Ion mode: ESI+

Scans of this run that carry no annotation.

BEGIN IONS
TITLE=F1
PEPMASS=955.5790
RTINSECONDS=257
181.0879 4
247.0867 3
625.3474 4
629.3167 3
631.3400 3
797.4479 3
855.4995 3
952.5375 4
953.5157 6
955.5800 100
END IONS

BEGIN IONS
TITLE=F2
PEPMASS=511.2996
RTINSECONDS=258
177.1183 15
193.1223 16
207.0651 13
277.2188 16
500.2806 15
508.2971 40
508.7935 31
509.2279 23
509.3072 58
511.2939 100
END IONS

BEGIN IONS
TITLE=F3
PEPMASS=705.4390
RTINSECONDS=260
177.1141 3
215.1282 5
285.0192 3
698.9221 4
702.3994 3
703.3159 3
703.3661 5
703.4177 5
703.9019 3
705.4398 100
END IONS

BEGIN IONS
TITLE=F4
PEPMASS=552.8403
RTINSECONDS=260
167.0670 27
184.0782 23
199.1330 25
249.1509 21
321.2410 24
335.1761 26
549.2985 21
549.3683 25
550.3108 28
551.3140 100
END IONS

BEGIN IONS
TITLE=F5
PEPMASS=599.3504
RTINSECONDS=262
107.0840 7
215.1295 8
239.1629 11
240.1655 7
561.3771 7
596.3494 39
596.8495 31
597.2817 12
597.3459 13
599.3514 100
END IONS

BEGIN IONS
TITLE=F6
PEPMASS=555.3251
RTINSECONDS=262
155.1085 13
199.1327 13
295.2326 8
313.1707 8
552.2563 8
552.3122 29
552.8221 29
553.2764 8
553.3149 21
555.3223 100
END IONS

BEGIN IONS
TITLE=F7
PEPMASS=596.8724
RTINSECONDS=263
89.0602 56
151.1168 47
193.1158 35
199.1315 52
239.1625 35
520.3013 41
577.3090 46
593.3184 33
594.3372 37
595.3312 100
END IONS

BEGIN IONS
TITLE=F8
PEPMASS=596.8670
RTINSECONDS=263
133.0864 25
133.0988 27
189.0486 26
268.1261 24
321.2404 23
335.1829 25
499.1626 25
593.3312 28
594.3599 45
595.3337 100
END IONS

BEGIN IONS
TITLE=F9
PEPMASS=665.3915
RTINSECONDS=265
199.1293 8
239.1636 7
339.2491 8
481.2577 6
574.8412 5
636.8953 6
662.3834 24
662.8792 19
663.3851 23
665.3924 100
END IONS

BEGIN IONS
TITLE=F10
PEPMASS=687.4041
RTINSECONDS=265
199.1305 9
215.1251 10
239.1589 14
291.1499 10
684.3975 29
684.8932 25
685.3416 18
685.4011 19
685.8755 10
687.4035 100
END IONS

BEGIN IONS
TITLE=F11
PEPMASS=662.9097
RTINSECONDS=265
89.0599 56
239.1622 57
277.2133 61
321.2446 53
431.2159 50
586.3409 65
653.3788 52
659.3664 85
659.3987 86
661.3947 100
END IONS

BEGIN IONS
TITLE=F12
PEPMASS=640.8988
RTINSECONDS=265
133.0877 44
199.1304 100
221.1342 29
277.2158 52
321.2383 43
564.3228 51
621.3193 31
637.3815 32
639.3267 50
639.3608 49
END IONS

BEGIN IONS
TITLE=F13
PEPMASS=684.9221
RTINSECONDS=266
133.0878 55
199.1256 48
215.1249 42
379.2386 37
671.3670 43
673.8734 36
681.3403 41
682.3466 57
682.4493 45
683.3441 100
END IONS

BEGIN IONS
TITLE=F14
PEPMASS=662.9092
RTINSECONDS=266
89.0613 58
199.1313 66
239.1603 38
321.2432 33
566.8318 42
636.3875 35
659.3420 37
659.3994 34
660.3851 89
661.3921 100
END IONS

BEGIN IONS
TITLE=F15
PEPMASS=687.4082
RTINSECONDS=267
89.0617 9
133.0893 9
199.1303 13
588.3453 9
658.3978 8
684.3962 30
684.9021 20
684.9770 9
685.4067 37
687.4022 100
END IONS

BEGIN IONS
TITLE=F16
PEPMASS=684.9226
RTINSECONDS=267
133.0835 37
177.1100 54
189.1151 46
251.0770 38
321.2442 63
681.4340 50
681.8857 38
682.3503 75
683.3505 100
683.3932 40
END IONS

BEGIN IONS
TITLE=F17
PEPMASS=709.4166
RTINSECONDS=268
133.0841 22
177.1227 9
213.1036 10
245.1514 10
401.2464 10
639.8923 10
706.4043 22
706.9294 23
707.4232 29
709.4195 100
END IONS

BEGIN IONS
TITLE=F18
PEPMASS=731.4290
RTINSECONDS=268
109.0696 9
133.0857 9
277.2112 13
475.2618 9
728.4124 18
728.4439 14
728.9291 23
729.3383 12
729.4377 39
731.4282 100
END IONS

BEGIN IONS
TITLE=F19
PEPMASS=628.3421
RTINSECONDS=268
89.0577 35
125.0921 27
127.0799 19
133.0846 30
201.1036 17
215.1286 37
283.1545 22
625.3383 54
626.3445 35
628.3339 100
END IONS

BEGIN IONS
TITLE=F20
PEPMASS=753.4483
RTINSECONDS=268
184.0778 24
239.1616 12
399.2301 12
655.3788 12
674.8986 13
750.4271 23
750.9709 23
751.4112 47
751.4531 33
753.4416 100
END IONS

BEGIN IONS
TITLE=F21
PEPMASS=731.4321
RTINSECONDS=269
199.0950 15
215.1358 17
259.1509 17
265.1609 16
713.4005 15
728.3910 19
728.9388 30
729.3550 30
729.4038 31
731.4280 100
END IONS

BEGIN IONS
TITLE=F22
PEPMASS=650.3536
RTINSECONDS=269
135.0780 15
215.1318 18
245.1419 18
247.1336 12
359.1717 15
632.3338 17
647.3439 63
647.8304 19
648.3575 17
650.3512 100
END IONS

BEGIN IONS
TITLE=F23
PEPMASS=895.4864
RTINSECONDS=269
184.0768 7
215.1342 6
251.1306 6
263.0863 5
307.0514 7
571.3012 8
891.5410 6
893.4427 6
893.5140 8
895.4850 100
END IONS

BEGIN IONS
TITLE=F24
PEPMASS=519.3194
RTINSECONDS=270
93.0689 13
125.0970 13
157.1229 16
217.1440 14
231.1169 16
251.1264 17
501.3044 22
516.2771 19
517.2703 75
517.3173 100
END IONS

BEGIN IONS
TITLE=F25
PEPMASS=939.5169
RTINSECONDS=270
197.1142 6
215.1260 5
529.3450 10
895.9994 5
935.4955 9
935.5481 6
936.5663 5
937.4241 7
937.5448 5
939.5161 100
END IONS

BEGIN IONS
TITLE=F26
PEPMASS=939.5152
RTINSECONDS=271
123.0429 5
215.1268 9
743.4290 6
846.2285 5
912.4871 5
935.5780 5
937.4606 5
937.5659 6
937.7643 5
939.5157 100
END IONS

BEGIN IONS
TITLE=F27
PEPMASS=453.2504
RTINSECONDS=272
145.0824 12
209.1171 12
227.1280 12
262.1455 13
267.1902 14
276.1508 12
434.3309 15
435.3095 17
451.2650 99
453.2437 100
END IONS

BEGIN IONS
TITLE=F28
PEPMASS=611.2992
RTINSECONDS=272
177.1121 26
181.0629 25
199.1333 37
211.1345 31
293.2255 31
317.1678 25
573.2783 26
608.3378 48
608.4050 29
609.3420 100
END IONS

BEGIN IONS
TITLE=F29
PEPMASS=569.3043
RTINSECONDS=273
133.0859 11
215.1253 14
549.3034 10
551.3312 10
566.0077 9
566.2993 17
566.3785 25
567.3045 27
567.3724 10
569.3043 100
END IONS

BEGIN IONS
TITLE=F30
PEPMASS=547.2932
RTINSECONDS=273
89.0602 20
133.0837 13
177.1078 13
215.1268 39
303.1786 12
343.1616 14
544.2822 14
544.7839 18
545.3140 41
547.2896 100
END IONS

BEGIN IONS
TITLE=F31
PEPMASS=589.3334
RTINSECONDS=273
123.0780 41
126.0985 25
177.1197 32
215.1282 100
229.1405 26
327.1971 27
350.2073 27
486.2728 25
571.3130 51
587.3228 75
END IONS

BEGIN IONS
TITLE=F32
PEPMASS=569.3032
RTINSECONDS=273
89.0578 10
121.0700 10
133.0854 10
173.1157 8
215.1267 42
566.2988 24
566.3687 22
566.8007 16
567.3078 33
569.3048 100
END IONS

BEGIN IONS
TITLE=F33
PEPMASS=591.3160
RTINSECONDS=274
89.0592 20
97.1019 13
215.1267 30
227.1287 15
553.3439 12
563.3275 11
588.3109 39
588.8160 11
589.3203 29
591.3195 100
END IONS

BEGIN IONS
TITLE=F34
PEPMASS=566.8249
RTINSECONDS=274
107.0919 28
133.0855 35
153.0904 27
199.1288 31
215.1292 87
251.1268 24
505.3181 25
563.3561 100
564.3733 94
565.3216 69
END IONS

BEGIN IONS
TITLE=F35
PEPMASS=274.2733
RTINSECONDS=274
88.0749 8
99.0814 8
105.0675 7
121.1046 7
145.1006 12
177.1139 7
185.0031 7
252.1458 10
272.2728 10
274.2705 100
END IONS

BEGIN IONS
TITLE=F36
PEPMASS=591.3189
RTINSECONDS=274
189.1097 17
215.1267 54
227.1279 10
245.1390 16
486.7802 11
571.3297 11
588.3157 21
588.8092 24
589.3331 31
591.3171 100
END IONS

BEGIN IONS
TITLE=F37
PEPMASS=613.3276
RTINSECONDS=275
89.0597 10
189.1098 8
215.1260 26
216.1338 9
227.1277 11
593.8302 11
610.3217 20
610.8412 13
611.3365 27
613.3317 100
END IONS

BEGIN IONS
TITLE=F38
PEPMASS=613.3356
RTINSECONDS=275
177.1090 8
215.1256 38
216.1308 7
303.1819 9
347.2066 7
593.3360 8
610.3232 25
610.8244 15
611.3406 25
613.3293 100
END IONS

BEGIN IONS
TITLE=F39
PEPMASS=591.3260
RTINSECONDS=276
121.0728 14
125.0975 29
189.1094 15
215.1272 100
227.1299 14
571.3261 18
573.3537 18
588.3541 27
588.8031 18
589.3224 55
END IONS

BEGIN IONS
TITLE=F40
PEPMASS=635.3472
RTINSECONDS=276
89.0604 7
125.0967 10
133.0808 6
215.1263 42
615.3459 14
617.3586 8
632.3488 22
632.8402 22
633.3439 26
635.3400 100
END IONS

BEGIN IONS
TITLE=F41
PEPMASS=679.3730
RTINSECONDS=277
89.0582 7
215.1258 44
216.1292 7
223.1312 8
259.1512 11
676.3639 20
676.4039 9
676.8878 26
677.3835 48
679.3690 100
END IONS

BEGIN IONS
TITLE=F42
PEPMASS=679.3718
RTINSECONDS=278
199.1295 13
215.1249 44
259.1545 15
273.1535 11
676.3729 14
676.8779 45
677.3099 15
677.3783 39
677.4485 13
679.3715 100
END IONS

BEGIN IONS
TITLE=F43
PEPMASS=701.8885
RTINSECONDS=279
121.0750 23
133.0872 28
215.1245 93
216.1302 23
698.9030 25
699.3707 44
699.4029 53
699.9237 24
700.3524 24
701.8904 100
END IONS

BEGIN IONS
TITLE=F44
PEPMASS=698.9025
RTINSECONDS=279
183.1085 21
193.0986 25
215.1265 100
237.1364 26
365.1662 28
681.3951 26
683.3643 23
695.3205 27
696.4046 25
698.9117 42
END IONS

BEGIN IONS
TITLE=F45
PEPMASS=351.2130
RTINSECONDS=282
79.0507 10
93.0726 11
181.0836 13
199.0666 10
254.1137 10
270.1130 13
307.1682 14
320.1555 10
349.2005 43
351.2168 100
END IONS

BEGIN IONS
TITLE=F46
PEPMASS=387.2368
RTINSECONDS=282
81.0685 6
95.0874 8
97.1020 7
102.0672 5
105.0717 6
179.1083 7
287.1261 6
385.1927 13
385.2883 9
387.2352 100
END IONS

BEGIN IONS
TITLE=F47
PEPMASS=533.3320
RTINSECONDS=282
184.0746 50
245.1385 36
345.2272 39
355.2139 48
359.2444 38
373.2194 86
387.2361 66
515.3121 72
518.3252 100
531.2880 69
END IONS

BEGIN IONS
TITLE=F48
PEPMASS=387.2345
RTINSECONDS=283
153.0953 4
199.1487 7
215.1122 4
236.0950 5
241.1938 7
287.1937 5
311.6798 5
385.1905 7
385.2934 8
387.2379 100
END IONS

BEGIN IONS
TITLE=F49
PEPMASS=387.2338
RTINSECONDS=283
107.0867 7
149.1328 4
158.1052 5
223.0882 4
252.1075 6
327.1174 5
327.1439 5
330.3571 5
385.1936 5
387.2332 100
END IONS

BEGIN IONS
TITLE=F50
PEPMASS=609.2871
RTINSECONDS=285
133.0891 8
229.1398 8
245.0730 8
421.1847 12
423.2000 14
606.3702 8
606.4002 10
607.2728 7
607.3444 18
609.2869 100
END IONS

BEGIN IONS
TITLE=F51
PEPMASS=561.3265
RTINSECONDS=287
213.1106 65
227.1274 51
245.1377 58
373.2222 89
387.2355 63
401.2151 57
415.2307 43
525.3044 54
543.3198 100
559.3227 52
END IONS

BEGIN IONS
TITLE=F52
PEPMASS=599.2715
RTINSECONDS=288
149.0967 22
175.1312 18
213.1138 16
215.1360 21
227.1297 26
411.1677 24
596.3079 49
596.3979 20
597.3264 56
599.2780 100
END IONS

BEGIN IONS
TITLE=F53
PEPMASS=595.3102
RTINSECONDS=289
89.0582 13
171.1329 20
207.1385 6
209.0763 7
317.1547 6
407.2036 8
409.2172 14
558.3401 6
593.3295 36
595.3117 100
END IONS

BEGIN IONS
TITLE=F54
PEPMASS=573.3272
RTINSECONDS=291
215.1249 28
227.1295 58
245.1413 34
295.2219 24
369.2207 26
385.2239 30
413.2198 84
555.3201 100
570.3444 47
571.3389 75
END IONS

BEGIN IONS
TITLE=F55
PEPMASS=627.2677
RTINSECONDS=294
213.0402 14
227.1241 24
245.0688 16
439.1670 20
453.1758 11
457.1689 13
611.3505 19
624.0344 53
625.3598 18
627.2693 100
END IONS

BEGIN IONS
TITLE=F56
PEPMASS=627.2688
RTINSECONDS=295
125.0955 38
199.1355 19
227.1314 31
437.2154 28
457.1710 26
624.0394 64
624.3091 100
625.2630 21
625.3116 70
627.2734 77
END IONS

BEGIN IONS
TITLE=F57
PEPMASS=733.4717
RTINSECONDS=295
105.0688 19
133.0818 16
171.0957 17
184.0788 18
227.1258 30
730.4246 26
730.9056 20
731.4219 63
731.8929 25
733.4628 100
END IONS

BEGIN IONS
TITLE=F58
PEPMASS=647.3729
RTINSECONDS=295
125.0952 18
133.1024 22
189.1094 18
227.1252 19
415.2313 15
457.2419 25
459.2633 18
645.3416 21
645.4128 100
647.3641 16
END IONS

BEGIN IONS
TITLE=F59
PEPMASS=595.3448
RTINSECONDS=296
133.0826 17
145.0920 10
227.1271 13
267.1566 14
387.1759 10
575.2800 11
592.3428 28
593.3242 39
593.3688 22
595.3397 100
END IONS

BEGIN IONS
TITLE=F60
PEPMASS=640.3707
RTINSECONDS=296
215.1267 23
217.1346 18
227.1281 32
263.0788 22
628.3539 23
637.3159 29
637.3495 34
637.4006 22
638.3414 36
640.3734 100
END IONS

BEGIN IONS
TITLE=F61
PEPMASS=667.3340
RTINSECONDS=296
171.0954 8
215.1286 14
217.1581 8
265.1580 9
357.2002 10
663.3537 9
664.3767 14
665.3409 28
665.3819 25
667.3338 100
END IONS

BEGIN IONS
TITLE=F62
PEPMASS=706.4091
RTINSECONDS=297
89.0590 16
107.0790 13
215.1262 19
644.3680 14
702.9198 15
703.3590 13
703.4257 33
704.3693 19
704.4330 41
706.4109 100
END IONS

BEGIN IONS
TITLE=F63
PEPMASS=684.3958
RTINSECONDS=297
109.0991 10
215.1245 23
239.1665 15
493.2424 12
585.3392 10
680.8639 14
681.3451 100
681.9174 12
682.3514 49
684.3920 84
END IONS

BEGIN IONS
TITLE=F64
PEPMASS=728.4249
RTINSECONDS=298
215.1288 26
259.1454 10
265.1802 9
321.2426 13
339.2552 10
457.2625 9
725.4058 38
725.9185 20
726.4291 28
728.4257 100
END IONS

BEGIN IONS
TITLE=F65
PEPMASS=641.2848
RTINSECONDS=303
227.1248 18
245.0706 26
263.0776 24
383.2159 11
453.1807 37
454.1888 12
471.1930 21
625.3165 17
639.3282 27
641.2839 100
END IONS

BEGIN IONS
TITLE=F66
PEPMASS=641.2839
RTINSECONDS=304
133.0863 13
227.1278 44
245.0688 28
263.0788 24
453.1827 25
455.2274 13
471.1891 33
472.1935 13
639.3461 28
641.2864 100
END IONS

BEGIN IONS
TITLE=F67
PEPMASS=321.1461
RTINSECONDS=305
107.0839 25
153.0214 27
227.0581 57
245.0689 86
263.0805 43
263.0981 42
302.0987 31
317.1440 25
319.1172 32
321.1463 100
END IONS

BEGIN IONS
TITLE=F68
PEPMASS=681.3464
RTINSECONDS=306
83.0508 7
89.0604 7
215.1286 8
437.2131 7
678.3994 12
678.8898 9
679.3444 12
679.4104 19
679.4549 30
681.3470 100
END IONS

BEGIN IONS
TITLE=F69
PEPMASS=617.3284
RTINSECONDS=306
245.9341 23
247.9315 32
289.9437 38
331.9468 29
393.9695 47
413.9760 38
477.9896 36
540.0065 89
615.3722 25
617.3300 100
END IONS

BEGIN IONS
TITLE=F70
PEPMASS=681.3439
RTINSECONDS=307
184.0706 9
187.1420 7
211.0907 7
215.1261 8
678.3312 8
678.4008 12
678.9028 16
679.3225 16
679.4602 53
681.3432 100
END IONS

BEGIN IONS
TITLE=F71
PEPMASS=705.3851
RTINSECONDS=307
133.0859 4
184.0765 4
331.1750 5
335.2175 4
397.2249 4
702.4233 6
702.9212 5
703.4055 12
703.4389 11
705.3834 100
END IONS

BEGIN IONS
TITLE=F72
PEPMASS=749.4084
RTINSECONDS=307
184.0723 3
199.1314 3
215.1259 3
263.0782 2
745.4597 4
745.9438 3
746.3683 2
746.4592 6
747.4354 9
749.4128 100
END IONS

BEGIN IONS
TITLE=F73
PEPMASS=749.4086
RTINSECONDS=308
133.0887 3
213.1516 2
387.2408 2
719.4174 3
745.4364 4
746.3922 3
746.4586 7
746.9472 5
747.4094 10
749.4097 100
END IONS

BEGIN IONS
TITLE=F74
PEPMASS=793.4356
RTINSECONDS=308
97.0622 3
199.1322 3
483.2187 3
675.3647 3
789.4580 3
790.1077 3
790.4515 3
790.9257 3
791.4468 9
793.4360 100
END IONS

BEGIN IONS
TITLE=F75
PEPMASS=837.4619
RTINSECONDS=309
133.0825 3
191.1033 2
215.1273 3
833.4472 3
833.5112 9
834.4540 3
834.4997 6
835.4341 5
835.4901 7
837.4594 100
END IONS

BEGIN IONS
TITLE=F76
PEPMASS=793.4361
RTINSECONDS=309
163.0611 3
215.0885 4
287.1403 4
403.2019 5
523.2670 3
790.4850 8
791.4261 5
791.4852 10
791.5287 4
793.4362 100
END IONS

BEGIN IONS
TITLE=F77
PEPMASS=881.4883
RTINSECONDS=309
125.0969 4
133.0861 4
437.2072 4
785.9657 3
861.4338 3
877.5391 4
877.9875 4
878.5574 5
879.4915 8
881.4832 100
END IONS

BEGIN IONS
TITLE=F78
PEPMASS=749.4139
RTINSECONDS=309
215.1264 6
245.0656 5
557.3259 5
675.4177 4
745.4426 8
746.3788 6
746.4590 6
747.3958 11
747.4328 11
749.4078 100
END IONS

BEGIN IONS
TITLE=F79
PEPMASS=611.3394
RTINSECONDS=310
199.1293 10
215.1259 10
265.1435 9
427.2383 10
579.3115 10
597.3334 9
608.3486 17
609.2795 14
609.3337 61
611.3409 100
END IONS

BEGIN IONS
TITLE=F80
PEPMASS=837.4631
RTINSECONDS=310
215.1248 8
833.4260 9
833.4927 11
834.4462 6
834.4982 6
834.9489 5
835.4151 10
835.4553 10
835.4980 9
837.4615 100
END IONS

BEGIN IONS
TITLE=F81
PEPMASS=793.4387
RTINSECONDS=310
215.1253 11
227.1259 13
636.3907 7
773.4548 7
789.4221 10
789.4541 10
790.5271 9
791.4187 26
791.4882 17
793.4370 100
END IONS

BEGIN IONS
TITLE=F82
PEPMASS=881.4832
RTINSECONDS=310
89.0611 6
251.0778 9
877.4905 6
877.5402 12
878.4904 7
879.1602 5
879.4269 6
879.5006 10
879.5386 10
881.4903 100
END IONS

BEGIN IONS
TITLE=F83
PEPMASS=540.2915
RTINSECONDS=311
89.0623 25
105.0685 15
143.1064 20
161.0653 16
166.0904 16
232.1258 19
521.3543 17
537.2465 20
537.3295 27
540.2943 100
END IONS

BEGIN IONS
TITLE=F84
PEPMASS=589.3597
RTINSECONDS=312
227.1191 46
245.1381 38
385.2229 46
387.2358 83
555.3206 51
568.3341 39
571.3494 51
587.3217 100
587.3582 80
587.3868 90
END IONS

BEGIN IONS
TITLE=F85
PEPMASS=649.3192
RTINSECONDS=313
215.1070 9
335.6601 9
337.1053 9
475.2320 10
645.4234 12
646.3453 12
646.4215 17
647.3627 20
647.4268 17
649.3216 100
END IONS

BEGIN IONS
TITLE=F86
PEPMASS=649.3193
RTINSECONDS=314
215.1308 10
227.1265 14
249.1043 10
335.2190 15
646.3295 10
646.3675 22
646.4124 10
647.3478 23
647.3920 27
649.3181 100
END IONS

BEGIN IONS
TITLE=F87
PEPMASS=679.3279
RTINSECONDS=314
133.0850 19
411.2906 14
438.2140 13
676.3712 14
676.4280 17
676.8978 19
677.3365 24
677.3939 28
677.4478 49
679.3253 100
END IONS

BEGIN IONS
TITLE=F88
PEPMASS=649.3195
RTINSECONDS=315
134.0842 8
310.1868 9
321.2472 9
367.2100 8
646.3493 15
646.4136 9
647.3057 11
647.3710 24
647.4197 26
649.3221 100
END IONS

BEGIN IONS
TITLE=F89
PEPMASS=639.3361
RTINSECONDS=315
184.0669 6
251.0781 7
305.1790 7
323.2781 7
437.2256 9
451.2274 24
636.3717 24
637.3577 19
637.4092 8
639.3381 100
END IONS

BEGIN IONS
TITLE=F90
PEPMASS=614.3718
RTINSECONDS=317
167.1028 25
227.1247 26
401.2248 20
429.2454 20
595.3513 20
611.3478 53
611.4183 20
611.8494 25
612.3446 30
614.3704 100
END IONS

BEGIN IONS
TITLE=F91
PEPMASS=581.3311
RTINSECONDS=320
124.0778 5
363.2163 4
409.2169 5
411.2307 6
561.3055 6
577.3316 6
578.3417 8
579.2826 4
579.3484 33
581.3311 100
END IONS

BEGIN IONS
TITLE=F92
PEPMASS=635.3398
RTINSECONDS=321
133.0835 18
135.0802 8
249.1066 8
319.2328 8
325.2774 8
447.2415 14
632.3674 15
633.3583 33
633.4177 14
635.3417 100
END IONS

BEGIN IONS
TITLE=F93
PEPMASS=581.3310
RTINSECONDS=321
165.0888 7
189.0436 5
227.1293 6
325.2662 7
375.2414 5
393.2365 5
409.2178 6
578.3289 16
579.3386 19
581.3312 100
END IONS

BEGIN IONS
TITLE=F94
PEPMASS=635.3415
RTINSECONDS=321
133.0850 9
215.1377 9
249.1118 18
275.2031 11
319.2206 10
335.2166 10
607.3290 9
632.3719 24
633.3617 57
635.3430 100
END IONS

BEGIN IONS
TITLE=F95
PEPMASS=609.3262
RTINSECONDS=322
215.1241 9
372.3475 12
421.2252 8
422.2231 9
437.2125 11
606.3484 8
606.3977 11
607.3112 16
607.3766 14
609.3303 100
END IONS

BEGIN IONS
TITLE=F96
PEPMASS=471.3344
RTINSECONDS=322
89.0637 5
226.1687 7
287.1396 7
387.1541 7
405.1600 8
423.1713 11
453.3367 5
469.2322 7
469.3149 15
471.3295 100
END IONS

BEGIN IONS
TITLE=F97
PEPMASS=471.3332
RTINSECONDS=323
137.1316 7
139.0717 6
159.0844 7
259.1770 8
285.1940 6
299.2016 10
345.8964 8
453.3350 12
469.3070 9
471.3330 100
END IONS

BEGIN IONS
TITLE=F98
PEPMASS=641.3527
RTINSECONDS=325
157.0884 22
227.1276 100
397.2187 51
403.2142 18
415.2351 47
453.2525 39
455.2665 18
623.3444 41
639.3625 66
641.3475 36
END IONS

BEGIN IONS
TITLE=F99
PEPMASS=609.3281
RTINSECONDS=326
121.0792 5
171.1357 6
421.2228 7
422.2213 5
437.2440 5
606.3676 5
606.4056 6
607.3494 19
607.3985 5
609.3231 100
END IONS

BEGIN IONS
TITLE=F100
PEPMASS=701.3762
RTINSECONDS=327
135.0797 9
171.1400 10
184.0725 9
675.4048 8
698.4204 23
698.5414 17
698.9169 8
699.3765 16
699.4073 23
701.3748 100
END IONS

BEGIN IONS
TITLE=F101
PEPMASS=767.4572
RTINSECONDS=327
145.0864 5
353.2249 7
437.2088 5
579.3501 11
764.4258 8
764.4939 7
764.9518 6
765.4495 27
765.9456 7
767.4568 100
END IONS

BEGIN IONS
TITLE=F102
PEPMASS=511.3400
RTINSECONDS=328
125.0880 8
227.1715 7
371.2059 9
386.7145 8
395.2572 8
442.0883 8
504.8111 8
509.2963 15
509.3523 12
511.3333 100
END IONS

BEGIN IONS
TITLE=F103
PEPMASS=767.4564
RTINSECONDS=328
184.0749 8
239.1640 8
349.2059 7
353.2254 8
732.4019 8
763.4364 16
764.4265 10
765.4416 51
765.9543 13
767.4577 100
END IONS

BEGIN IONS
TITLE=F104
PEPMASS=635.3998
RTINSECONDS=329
133.0840 19
143.1125 18
187.0789 18
319.2239 19
632.3562 21
632.8470 26
633.3158 27
633.3625 71
633.4834 18
635.3930 100
END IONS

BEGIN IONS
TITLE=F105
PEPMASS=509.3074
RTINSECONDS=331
112.0356 10
133.0677 9
133.0852 9
189.1297 10
293.1125 10
325.2710 20
475.3623 16
506.2858 12
507.2951 29
509.3043 100
END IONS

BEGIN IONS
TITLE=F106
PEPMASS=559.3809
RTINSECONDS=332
149.0966 7
227.1304 9
233.0744 6
235.1251 7
245.1376 8
540.3519 11
556.3000 15
557.3161 17
557.3579 36
559.3839 100
END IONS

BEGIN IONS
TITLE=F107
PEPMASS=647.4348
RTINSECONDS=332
89.0580 11
176.1112 9
335.2262 9
459.2587 8
644.0208 15
644.4009 13
645.3297 8
645.4094 25
645.8500 9
647.4329 100
END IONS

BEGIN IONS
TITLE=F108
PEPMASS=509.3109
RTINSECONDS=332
161.0926 12
161.1317 15
189.0446 12
197.1117 10
227.1618 12
307.2693 11
507.2662 19
507.3014 31
507.3537 15
509.3117 100
END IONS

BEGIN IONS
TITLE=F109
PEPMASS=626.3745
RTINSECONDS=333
227.9235 3
254.9258 3
289.9463 5
540.0045 4
541.0113 12
622.0405 9
623.0331 100
623.3421 12
624.0356 32
626.3738 14
END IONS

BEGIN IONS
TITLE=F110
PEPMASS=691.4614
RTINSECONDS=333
227.1247 11
491.3177 12
672.4058 14
688.4360 16
688.4757 11
689.3712 26
689.4382 37
689.8705 12
689.9107 20
691.4600 100
END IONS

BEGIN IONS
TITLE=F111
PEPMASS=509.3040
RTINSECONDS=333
123.1159 13
133.1009 13
135.1113 10
283.2110 12
325.1346 12
490.2842 9
506.3138 9
507.2917 18
507.3267 21
509.3081 100
END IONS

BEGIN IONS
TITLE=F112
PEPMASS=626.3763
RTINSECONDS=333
243.9363 5
305.2495 4
541.0094 4
614.3486 4
622.0226 8
623.0308 100
623.3018 4
623.3549 7
624.0328 24
626.3720 15
END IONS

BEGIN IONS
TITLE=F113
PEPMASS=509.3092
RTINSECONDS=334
133.1034 11
199.1336 9
215.1826 9
219.1003 12
239.1602 9
389.2248 9
410.7013 9
507.2597 9
507.2850 9
509.3086 100
END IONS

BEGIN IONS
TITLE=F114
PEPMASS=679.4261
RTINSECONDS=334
185.0970 8
199.1325 12
215.1279 11
491.3191 19
669.3997 8
675.9026 10
676.3960 14
676.9059 14
677.3569 41
679.4202 100
END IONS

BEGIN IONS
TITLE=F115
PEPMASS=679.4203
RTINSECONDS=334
184.0766 9
215.1275 15
293.1920 9
491.3096 27
666.4185 9
676.3522 11
676.4037 10
677.3577 26
677.8712 10
679.4150 100
END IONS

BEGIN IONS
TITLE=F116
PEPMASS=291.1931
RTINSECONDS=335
135.1159 8
153.0895 9
187.1147 8
188.0617 13
193.1222 8
262.1461 16
263.0923 9
269.9033 10
275.1951 9
291.1931 100
END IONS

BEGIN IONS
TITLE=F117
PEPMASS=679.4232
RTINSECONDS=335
184.0707 9
217.1437 9
230.1576 9
293.2078 10
491.3115 10
540.3066 8
676.3842 10
676.8984 10
677.3759 29
679.4196 100
END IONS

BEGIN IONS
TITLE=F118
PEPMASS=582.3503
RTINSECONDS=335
91.0525 15
123.0803 14
125.0947 16
133.0881 13
403.2037 15
561.3646 13
579.3240 82
580.3144 33
580.3564 49
582.3478 100
END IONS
